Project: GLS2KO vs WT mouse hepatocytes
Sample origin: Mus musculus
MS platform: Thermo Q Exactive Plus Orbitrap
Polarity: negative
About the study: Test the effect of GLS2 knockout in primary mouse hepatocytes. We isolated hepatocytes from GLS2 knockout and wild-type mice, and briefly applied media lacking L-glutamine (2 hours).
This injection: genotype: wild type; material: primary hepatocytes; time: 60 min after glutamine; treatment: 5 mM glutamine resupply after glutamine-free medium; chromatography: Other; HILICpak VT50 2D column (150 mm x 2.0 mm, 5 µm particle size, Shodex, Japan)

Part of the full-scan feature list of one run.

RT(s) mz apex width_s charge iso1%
1307 74.9427 3.9e4 8 - -
1309 127.0511 2.0e5 4 - -
1309 225.0500 5.1e4 23 - -
1310 126.7592 2.3e5 4 - -
1310 203.0680 8.7e4 27 - -
1310 72.9933 8.4e4 24 - -
1310 126.8853 3.9e4 5 - -
1311 126.9517 5.1e4 5 - -
1311 185.0573 4.7e4 23 - -
1311 126.9263 4.2e4 5 - -
1313 126.7600 1.4e5 4 - -
1314 126.7590 2.5e5 5 - -
1315 126.9249 9.2e4 5 - -
1315 126.8850 9.1e4 5 - -
1315 126.8585 6.2e4 5 - -
1315 127.6022 4.9e4 4 - -
1316 91.0039 2.2e5 7 1 3
1317 83.0253 1.3e5 40 - -
1317 126.8854 1.0e5 4 - -
1318 126.9522 5.0e4 5 - -
1319 127.0511 2.0e5 6 - -
1319 126.8857 9.2e4 4 - -
1320 91.0039 2.3e5 4 - -
1320 126.9255 9.6e4 15 - -
1320 207.9998 6.5e4 28 - -
1320 126.8587 5.0e4 6 - -
1320 140.0122 2.3e5 27 - -
1320 126.8850 7.8e4 10 - -
1320 69.0096 5.6e4 107 - -
1320 126.2140 5.1e4 6 - -
1320 98.8487 4.9e4 9 - -
1323 91.0039 1.8e5 6 - -
1323 126.9521 5.1e4 18 - -
1325 146.0462 1.7e5 7 1 5
1325 184.8642 5.8e4 45 - -
1325 102.9571 5.1e4 28 - -
1326 127.0524 8.3e4 9 - -
1329 211.8832 7.4e4 50 - -
1330 91.0039 2.2e5 5 - -
1330 101.0247 1.1e5 30 - -
1330 126.5567 4.7e4 8 - -
1330 99.0498 4.6e4 5 - -
1331 126.7602 1.5e5 4 - -
1331 126.9516 4.7e4 4 - -
1333 91.0039 1.7e5 4 - -
1335 248.9611 1.2e5 47 - -
1337 127.0515 2.5e5 4 - -
1338 250.8410 2.0e5 46 - -
1338 101.0246 9.5e4 7 - -
1338 126.8585 5.3e4 28 - -
1338 126.2140 5.1e4 16 - -
1339 292.7741 1.3e5 47 - -
1339 187.1094 6.4e4 255 - -
1339 262.8805 6.2e4 47 - -
1339 220.8880 3.7e4 46 - -
1340 224.9037 1.5e5 43 - -
1340 126.5568 3.8e4 7 - -
1342 316.9490 7.6e4 39 - -
1342 264.8179 5.5e4 46 - -
1343 91.0039 2.0e5 9 - -
1343 127.0522 1.7e5 4 - -
1344 126.9516 4.7e4 7 - -
1345 127.0515 2.0e5 4 - -
1345 126.8851 9.4e4 6 - -
1345 254.9271 7.8e4 5 - -
1345 145.0510 5.2e4 110 - -
1345 186.0777 3.8e4 88 - -
1346 372.9375 2.3e5 5 1 3
1346 246.8645 1.5e5 5 - -
1346 119.0353 1.4e5 4 - -
1346 101.0246 1.1e5 41 - -
1346 72.9933 1.0e5 26 - -
1346 126.8860 8.1e4 5 - -
1346 232.9451 7.7e4 5 - -
1346 131.0353 5.8e4 5 - -
1346 294.0368 5.3e4 5 - -
1346 366.8242 4.6e4 4 - -
1346 284.9167 9.2e4 5 - -
1346 356.8980 8.7e4 5 - -
1346 370.9137 5.6e4 3 - -
1347 126.9259 8.2e4 5 - -
1347 127.6021 4.3e4 8 - -
1347 456.8478 4.1e4 6 - -
1348 96.9605 2.0e5 3 - -
1348 313.8918 1.3e5 5 - -
1348 126.8853 9.4e4 10 - -
1348 316.0220 6.8e4 5 - -
1348 304.1160 4.4e4 24 - -
1348 318.0190 4.2e4 5 - -
1348 226.8310 3.9e4 9 - -
1349 198.9185 2.4e5 66 - -
1349 434.8659 2.4e5 12 - -
1349 327.9830 1.2e5 39 - -
1349 217.8365 1.2e5 48 - -
1349 370.0324 9.0e4 44 - -
1349 404.0551 9.0e4 12 - -
1349 369.9549 8.1e4 10 - -
1349 126.9518 6.5e4 7 - -
1349 554.8260 6.5e4 7 - -
1349 428.8579 6.3e4 30 - -
